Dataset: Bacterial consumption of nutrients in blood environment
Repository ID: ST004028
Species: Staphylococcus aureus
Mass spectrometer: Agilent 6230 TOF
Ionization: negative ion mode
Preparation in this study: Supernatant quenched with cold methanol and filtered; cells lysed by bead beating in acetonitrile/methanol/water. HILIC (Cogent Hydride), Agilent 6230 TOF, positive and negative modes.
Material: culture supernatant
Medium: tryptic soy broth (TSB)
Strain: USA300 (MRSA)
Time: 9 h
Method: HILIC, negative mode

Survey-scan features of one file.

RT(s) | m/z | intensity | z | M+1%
94 | 226.011 | 1.2e6 | - | -
94 | 487.186 | 1.1e6 | 1 | 25
94 | 388.119 | 5.3e5 | - | -
94 | 295.052 | 2.2e5 | 1 | 15
94 | 519.161 | 2.1e5 | - | -
94 | 275.088 | 1.6e5 | - | -
94 | 373.024 | 1.6e5 | - | -
94 | 554.283 | 1.6e5 | 1 | 32
94 | 584.257 | 1.5e5 | - | -
94 | 228.105 | 9.3e4 | - | -
94 | 427.182 | 7.6e4 | - | -
94 | 377.155 | 7.4e4 | - | -
94 | 136.989 | 7.0e4 | - | -
94 | 197.012 | 6.5e4 | - | -
94 | 441.200 | 5.9e4 | - | -
94 | 407.163 | 5.8e4 | - | -
94 | 405.150 | 5.7e4 | - | -
94 | 163.059 | 5.7e4 | - | -
94 | 536.207 | 5.1e4 | - | -
95 | 263.079 | 1.4e6 | 1 | 14
95 | 325.080 | 1.1e6 | 1 | 13
95 | 135.029 | 5.4e5 | - | -
95 | 499.204 | 3.4e5 | 1 | 27
95 | 146.045 | 2.1e5 | 1 | 7
95 | 540.266 | 1.1e5 | 1 | 31
95 | 374.155 | 1.0e5 | 1 | 21
95 | 468.138 | 9.5e4 | - | -
95 | 362.147 | 9.0e4 | - | -
95 | 365.103 | 8.3e4 | 1 | 25
95 | 424.145 | 6.8e4 | - | -
95 | 440.119 | 6.2e4 | - | -
96 | 341.048 | 7.8e5 | 1 | 15
96 | 237.984 | 4.5e5 | - | -
96 | 135.970 | 3.0e5 | - | -
96 | 155.010 | 2.8e5 | 1 | 5
96 | 597.180 | 2.6e5 | 1 | 27
96 | 149.044 | 2.1e5 | 1 | 6
96 | 419.067 | 1.8e5 | 1 | 14
96 | 454.122 | 1.4e5 | - | -
96 | 244.022 | 9.1e4 | - | -
96 | 182.021 | 9.0e4 | - | -
96 | 463.162 | 8.1e4 | 1 | 31
96 | 522.192 | 7.1e4 | 1 | 34
96 | 213.007 | 6.4e4 | - | -
96 | 239.983 | 4.8e4 | - | -
97 | 426.102 | 2.4e5 | - | -
97 | 525.161 | 1.8e5 | 1 | 25
97 | 348.132 | 1.7e5 | - | -
97 | 410.132 | 1.6e5 | 1 | 18
97 | 541.154 | 9.1e4 | 1 | 28
97 | 247.023 | 8.3e4 | - | -
97 | 423.058 | 6.6e4 | - | -
97 | 350.129 | 5.9e4 | - | -
98 | 307.006 | 6.9e5 | 1 | 7
98 | 322.975 | 2.1e5 | 1 | 9
98 | 210.913 | 1.7e5 | - | -
98 | 321.018 | 6.6e4 | - | -
98 | 508.113 | 5.5e4 | - | -
98 | 225.007 | 5.1e4 | - | -
99 | 134.890 | 6.6e5 | 1 | 9
99 | 132.945 | 6.1e5 | - | -
99 | 194.945 | 5.6e5 | - | -
99 | 96.969 | 5.0e5 | - | -
99 | 292.922 | 3.9e5 | - | -
99 | 61.988 | 3.6e5 | - | -
99 | 134.939 | 2.4e5 | - | -
99 | 261.064 | 7.6e4 | - | -
99 | 210.956 | 7.3e4 | - | -
99 | 396.115 | 5.6e4 | - | -
99 | 412.088 | 5.3e4 | - | -
99 | 412.881 | 5.0e4 | - | -
100 | 557.132 | 2.8e5 | 1 | 24
100 | 453.031 | 1.1e5 | - | -
100 | 439.016 | 7.6e4 | 1 | 13
100 | 263.016 | 6.2e4 | - | -
101 | 355.054 | 6.5e5 | 1 | 13
101 | 341.039 | 4.2e5 | 1 | 13
101 | 371.023 | 9.7e4 | - | -
101 | 440.140 | 6.0e4 | - | -
101 | 467.115 | 6.0e4 | - | -
101 | 459.155 | 5.9e4 | - | -
101 | 357.006 | 5.3e4 | - | -
101 | 1055.881 | 4.8e4 | - | -
102 | 453.095 | 8.1e4 | - | -
102 | 292.999 | 7.5e4 | - | -
102 | 686.175 | 6.5e4 | 1 | 34
102 | 484.098 | 5.9e4 | - | -
103 | 501.147 | 2.6e5 | 1 | 22
103 | 487.131 | 1.5e5 | 1 | 24
103 | 515.162 | 9.9e4 | 1 | 26
103 | 313.019 | 9.8e4 | - | -
103 | 477.210 | 6.6e4 | - | -
104 | 257.077 | 8.8e5 | 1 | 13
104 | 369.069 | 1.7e5 | 1 | 18
104 | 378.143 | 1.4e5 | - | -
104 | 168.989 | 1.3e5 | - | -
104 | 413.061 | 1.2e5 | - | -
104 | 427.077 | 1.2e5 | - | -
104 | 349.053 | 7.4e4 | - | -
104 | 958.972 | 6.4e4 | 1 | 17
104 | 463.194 | 5.5e4 | - | -
104 | 586.235 | 5.5e4 | 1 | 34
105 | 243.061 | 1.1e6 | 1 | 13
105 | 165.039 | 1.8e5 | 1 | 8
105 | 588.198 | 1.0e5 | 1 | 30
105 | 267.073 | 8.4e4 | 1 | 13
105 | 345.102 | 6.5e4 | 1 | 16
105 | 572.220 | 6.1e4 | 1 | 32
105 | 386.118 | 5.4e4 | - | -
105 | 231.097 | 4.7e4 | - | -
106 | 80.974 | 6.1e6 | 1 | 1
106 | 334.116 | 2.8e5 | 1 | 20
106 | 197.806 | 1.6e5 | - | -
106 | 195.810 | 1.2e5 | - | -
106 | 253.058 | 1.1e5 | 1 | 11
106 | 199.804 | 8.3e4 | - | -
106 | 217.080 | 6.8e4 | - | -
106 | 498.220 | 6.5e4 | - | -
106 | 417.161 | 5.1e4 | - | -
107 | 235.048 | 1.6e6 | 1 | 11
107 | 134.865 | 1.6e6 | - | -
107 | 132.867 | 1.4e6 | - | -
107 | 179.055 | 1.2e6 | 1 | 7
107 | 955.972 | 8.9e5 | 1 | 20
107 | 199.071 | 8.0e5 | - | -
107 | 399.151 | 7.5e5 | 1 | 20
107 | 364.127 | 7.1e5 | 1 | 26
107 | 170.832 | 6.7e5 | - | -
107 | 379.135 | 6.4e5 | 1 | 21
107 | 136.863 | 5.8e5 | - | -
107 | 168.835 | 4.3e5 | - | -
107 | 359.118 | 2.4e5 | - | -
107 | 215.032 | 2.2e5 | 1 | 8
107 | 169.833 | 1.2e5 | - | -
107 | 528.230 | 1.1e5 | 1 | 29
107 | 171.830 | 1.0e5 | - | -
107 | 92.927 | 9.9e4 | - | -
107 | 167.835 | 8.7e4 | - | -
107 | 320.100 | 7.6e4 | 1 | 18
107 | 328.149 | 7.4e4 | - | -
107 | 138.859 | 7.1e4 | - | -
107 | 94.924 | 7.0e4 | - | -
107 | 185.021 | 6.5e4 | - | -
107 | 602.210 | 5.5e4 | - | -
109 | 225.006 | 5.2e5 | 1 | 9
109 | 305.019 | 3.1e5 | - | -
109 | 311.054 | 2.7e5 | - | -
109 | 291.038 | 2.7e5 | - | -
109 | 257.032 | 1.9e5 | - | -
109 | 208.951 | 1.5e5 | - | -
109 | 634.175 | 1.4e5 | 1 | 30
109 | 110.975 | 1.4e5 | - | -
109 | 813.255 | 1.2e5 | 1 | 37
109 | 549.087 | 1.2e5 | 1 | 23
109 | 295.059 | 9.3e4 | - | -
109 | 563.102 | 7.9e4 | - | -
109 | 405.069 | 6.8e4 | - | -
109 | 900.287 | 5.4e4 | 1 | 44
109 | 935.339 | 4.9e4 | 1 | 41
110 | 402.994 | 6.5e5 | 1 | 12
110 | 297.048 | 4.2e5 | - | -
110 | 500.971 | 1.3e5 | - | -
110 | 236.956 | 9.2e4 | - | -
110 | 319.043 | 8.0e4 | - | -
111 | 277.032 | 5.7e5 | 1 | 8
111 | 144.922 | 2.9e5 | 1 | 13
111 | 395.026 | 2.6e5 | - | -
111 | 484.098 | 5.6e4 | - | -
112 | 426.125 | 2.8e5 | 1 | 19
112 | 872.307 | 2.5e5 | 1 | 42
112 | 524.103 | 1.4e5 | - | -
112 | 774.330 | 1.0e5 | 1 | 44
112 | 375.009 | 7.2e4 | 1 | 10
112 | 325.039 | 5.7e4 | - | -
114 | 307.006 | 2.6e5 | 1 | 7
114 | 112.936 | 2.4e5 | - | -
115 | 327.059 | 5.2e5 | 1 | 11
115 | 229.082 | 8.2e4 | 1 | 12
116 | 425.036 | 4.4e5 | - | -
116 | 412.105 | 6.4e4 | - | -
117 | 293.021 | 2.6e5 | - | -
117 | 453.197 | 1.3e5 | 1 | 25
117 | 700.171 | 7.8e4 | 1 | 30
117 | 196.893 | 7.6e4 | - | -
118 | 551.176 | 1.4e6 | 1 | 26
118 | 907.404 | 5.2e4 | 1 | 55
118 | 1005.381 | 4.9e4 | 1 | 54
118 | 671.135 | 4.9e4 | - | -
119 | 649.152 | 2.5e5 | 1 | 25
119 | 210.913 | 1.5e5 | - | -
119 | 769.110 | 1.3e5 | 1 | 27
120 | 215.066 | 4.7e4 | 1 | 12
121 | 313.043 | 3.0e5 | 1 | 12
121 | 867.087 | 7.3e4 | 1 | 24
124 | 411.020 | 4.7e5 | 1 | 11
124 | 508.997 | 6.5e4 | - | -
133 | 390.899 | 8.6e5 | 1 | 1
133 | 510.858 | 2.0e5 | 1 | 2
133 | 512.823 | 1.3e5 | - | -
133 | 488.876 | 1.1e5 | - | -
133 | 610.799 | 1.0e5 | 1 | 7
133 | 196.949 | 7.3e4 | - | -
133 | 550.083 | 5.2e4 | - | -
133 | 293.927 | 5.0e4 | - | -
135 | 452.105 | 8.7e4 | - | -
136 | 292.922 | 7.7e6 | - | -
136 | 194.945 | 3.9e6 | - | -
136 | 294.926 | 2.1e5 | - | -
136 | 592.237 | 1.3e5 | 1 | 27
136 | 690.214 | 1.1e5 | 1 | 26
141 | 493.169 | 1.5e5 | 1 | 22
142 | 591.146 | 1.3e5 | 1 | 23
143 | 176.934 | 9.2e4 | - | -
145 | 78.959 | 1.8e5 | - | -
145 | 917.401 | 5.4e4 | 1 | 46
145 | 819.424 | 4.9e4 | 1 | 44
148 | 412.881 | 2.7e5 | - | -
148 | 753.233 | 1.1e5 | - | -
151 | 96.969 | 1.2e6 | - | -
151 | 142.974 | 6.2e5 | - | -
151 | 728.794 | 6.3e4 | - | -
153 | 233.946 | 9.2e4 | - | -
154 | 630.817 | 8.6e4 | - | -
154 | 224.865 | 6.3e4 | 1 | 4
155 | 210.959 | 9.3e4 | - | -
157 | 438.031 | 1.0e5 | 1 | 14
157 | 340.054 | 9.3e4 | 1 | 13
159 | 196.893 | 1.2e5 | - | -
159 | 614.206 | 7.0e4 | 1 | 30
159 | 307.006 | 5.5e4 | 1 | 10
161 | 229.046 | 4.8e4 | 1 | 10
161 | 669.982 | 4.7e4 | 1 | 16
162 | 1065.925 | 5.4e4 | 1 | 35
163 | 452.047 | 3.1e5 | 1 | 14
163 | 112.936 | 2.6e5 | - | -
166 | 144.922 | 5.0e5 | 1 | 13
166 | 354.070 | 4.3e5 | 1 | 13
166 | 693.249 | 1.5e5 | 1 | 32
166 | 425.108 | 6.6e4 | - | -
169 | 134.864 | 1.6e5 | - | -
169 | 132.867 | 1.5e5 | - | -
169 | 483.112 | 1.4e5 | 1 | 20
169 | 238.986 | 5.3e4 | - | -
169 | 239.981 | 5.1e4 | - | -
169 | 370.043 | 5.1e4 | - | -
171 | 292.069 | 1.4e5 | 1 | 17
171 | 256.092 | 1.0e5 | 1 | 16
171 | 982.990 | 7.0e4 | - | -
172 | 191.018 | 5.1e5 | 1 | 8
172 | 237.984 | 4.8e5 | - | -
172 | 135.970 | 3.7e5 | - | -
172 | 209.029 | 4.8e4 | - | -
178 | 80.974 | 3.0e6 | - | -
178 | 217.047 | 2.3e5 | 1 | 9
178 | 667.233 | 6.3e4 | 1 | 32
179 | 569.257 | 6.7e4 | 1 | 35
182 | 442.016 | 1.3e5 | 1 | 15
184 | 82.972 | 9.6e5 | 1 | 1
184 | 344.040 | 1.3e5 | 1 | 15
191 | 61.988 | 4.0e5 | - | -
192 | 411.105 | 6.1e4 | 1 | 20
193 | 601.211 | 5.2e4 | - | -
194 | 363.106 | 2.1e5 | 1 | 17
197 | 215.032 | 1.1e5 | 1 | 11
202 | 293.065 | 4.6e5 | 1 | 12
202 | 320.083 | 9.7e4 | - | -
203 | 264.074 | 6.5e4 | - | -
206 | 349.091 | 9.3e4 | - | -
206 | 404.168 | 4.8e4 | 1 | 25
212 | 250.058 | 2.7e5 | 1 | 12
212 | 136.890 | 2.3e5 | - | -
212 | 277.078 | 7.3e4 | 1 | 17
212 | 135.893 | 7.2e4 | - | -
215 | 134.893 | 6.2e5 | - | -
219 | 263.054 | 1.3e5 | 1 | 12
219 | 261.054 | 8.3e4 | - | -
221 | 379.096 | 2.9e5 | 1 | 16
223 | 348.168 | 6.7e4 | - | -
229 | 523.251 | 1.0e6 | 1 | 28
239 | 539.138 | 7.1e4 | 1 | 23
243 | 215.031 | 6.7e5 | 1 | 9
243 | 242.049 | 7.7e4 | - | -
245 | 277.070 | 4.4e5 | 1 | 12
245 | 293.050 | 5.0e4 | - | -
246 | 304.089 | 1.2e5 | - | -
250 | 329.092 | 7.0e4 | - | -
251 | 339.096 | 3.2e5 | 1 | 18
251 | 229.154 | 1.3e5 | - | -
251 | 425.241 | 1.3e5 | - | -
251 | 389.123 | 8.0e4 | - | -
252 | 461.216 | 3.0e5 | 1 | 25
254 | 265.131 | 4.4e5 | 1 | 16
254 | 364.196 | 1.5e5 | - | -
254 | 404.106 | 4.7e4 | 1 | 22
255 | 377.084 | 4.4e5 | 1 | 14
255 | 480.150 | 7.6e4 | 1 | 27
256 | 112.039 | 5.5e4 | - | -
257 | 323.103 | 1.8e5 | 1 | 18
257 | 410.184 | 9.5e4 | 1 | 27
257 | 539.251 | 5.0e4 | - | -
258 | 525.248 | 7.9e5 | 1 | 29
258 | 350.183 | 1.7e5 | 1 | 18
258 | 372.211 | 8.2e4 | - | -
258 | 489.272 | 7.0e4 | - | -
258 | 552.266 | 6.7e4 | - | -
259 | 343.147 | 8.2e4 | - | -
260 | 603.264 | 6.1e4 | 1 | 37
262 | 370.151 | 4.8e4 | - | -
264 | 295.105 | 1.7e5 | - | -
264 | 293.114 | 1.1e5 | - | -
264 | 251.115 | 8.7e4 | 1 | 14
264 | 325.115 | 8.1e4 | 1 | 29
264 | 435.235 | 7.6e4 | 1 | 28
264 | 297.103 | 6.2e4 | - | -
266 | 487.302 | 5.4e4 | - | -
267 | 286.143 | 6.0e4 | - | -
267 | 455.194 | 5.4e4 | - | -
268 | 553.232 | 1.5e5 | 1 | 36
268 | 499.184 | 5.2e4 | - | -
268 | 442.222 | 4.7e4 | - | -
269 | 453.193 | 1.2e5 | - | -
270 | 391.101 | 2.0e6 | 1 | 15
270 | 418.119 | 2.9e5 | 1 | 16
270 | 401.131 | 1.8e5 | - | -
271 | 469.116 | 3.7e5 | 1 | 18
273 | 615.261 | 6.4e4 | 1 | 35
273 | 888.270 | 4.7e4 | 1 | 41
279 | 356.135 | 8.0e4 | - | -
279 | 302.080 | 5.2e4 | - | -
279 | 267.119 | 5.2e4 | - | -
280 | 412.172 | 4.7e4 | - | -
281 | 236.023 | 5.5e4 | - | -
282 | 91.003 | 4.6e6 | 1 | 3
282 | 364.167 | 1.1e5 | - | -
282 | 681.176 | 6.3e4 | 1 | 31
285 | 362.100 | 3.7e5 | 1 | 18
285 | 373.122 | 1.4e5 | - | -
285 | 440.118 | 7.0e4 | 1 | 19
285 | 378.187 | 6.2e4 | - | -
289 | 239.059 | 1.4e5 | - | -
289 | 401.113 | 8.0e4 | - | -
289 | 271.070 | 6.4e4 | - | -
289 | 588.109 | 5.5e4 | 1 | 27
289 | 203.081 | 5.0e4 | - | -
289 | 241.056 | 4.8e4 | - | -
291 | 259.129 | 3.9e6 | 1 | 14
291 | 326.125 | 1.5e5 | - | -
291 | 180.065 | 5.5e4 | - | -
292 | 286.176 | 7.4e5 | 1 | 16
292 | 425.272 | 5.8e5 | 1 | 25
292 | 336.168 | 3.8e5 | 1 | 18
292 | 376.198 | 2.7e5 | 1 | 20
292 | 461.245 | 2.4e5 | 1 | 26
292 | 448.228 | 2.0e5 | 1 | 29
292 | 445.222 | 1.8e5 | 1 | 23
292 | 201.123 | 1.8e5 | - | -
292 | 340.223 | 1.7e5 | 1 | 20
292 | 164.070 | 1.6e5 | 1 | 11
292 | 330.191 | 1.3e5 | - | -
292 | 300.190 | 1.3e5 | - | -
292 | 409.244 | 1.3e5 | - | -
292 | 485.260 | 1.2e5 | 1 | 32
292 | 200.047 | 1.0e5 | - | -
292 | 394.167 | 9.6e4 | - | -
292 | 414.181 | 8.1e4 | - | -
292 | 263.996 | 7.6e4 | 1 | 22
292 | 328.183 | 7.3e4 | - | -
292 | 454.210 | 6.9e4 | - | -
292 | 582.271 | 6.5e4 | 1 | 36
292 | 457.263 | 6.4e4 | 1 | 32
292 | 210.075 | 5.4e4 | - | -
292 | 712.456 | 5.1e4 | 1 | 43
293 | 322.153 | 2.2e6 | 1 | 16
293 | 400.168 | 3.1e5 | 1 | 23
293 | 378.209 | 2.1e5 | - | -
293 | 237.097 | 1.9e5 | - | -
293 | 380.193 | 1.4e5 | 1 | 21
293 | 349.171 | 1.3e5 | - | -
293 | 279.143 | 6.2e4 | - | -
293 | 354.142 | 5.8e4 | - | -
293 | 421.216 | 5.3e4 | - | -
293 | 412.171 | 5.2e4 | - | -
293 | 342.237 | 5.1e4 | 1 | 22
293 | 363.184 | 4.7e4 | - | -
294 | 539.265 | 1.6e5 | 1 | 32
294 | 268.098 | 7.4e4 | - | -
294 | 315.116 | 5.3e4 | - | -
295 | 573.358 | 6.8e4 | - | -
295 | 309.110 | 5.6e4 | - | -
297 | 471.279 | 1.2e5 | - | -
297 | 546.305 | 9.1e4 | - | -
297 | 406.194 | 8.2e4 | - | -
297 | 552.276 | 6.8e4 | - | -
297 | 408.184 | 6.0e4 | - | -
297 | 216.042 | 5.8e4 | - | -
298 | 344.183 | 2.7e5 | 1 | 20
298 | 429.235 | 1.6e5 | - | -
298 | 545.282 | 1.6e5 | - | -
298 | 318.110 | 1.1e5 | 1 | 23
298 | 396.165 | 6.9e4 | 1 | 22
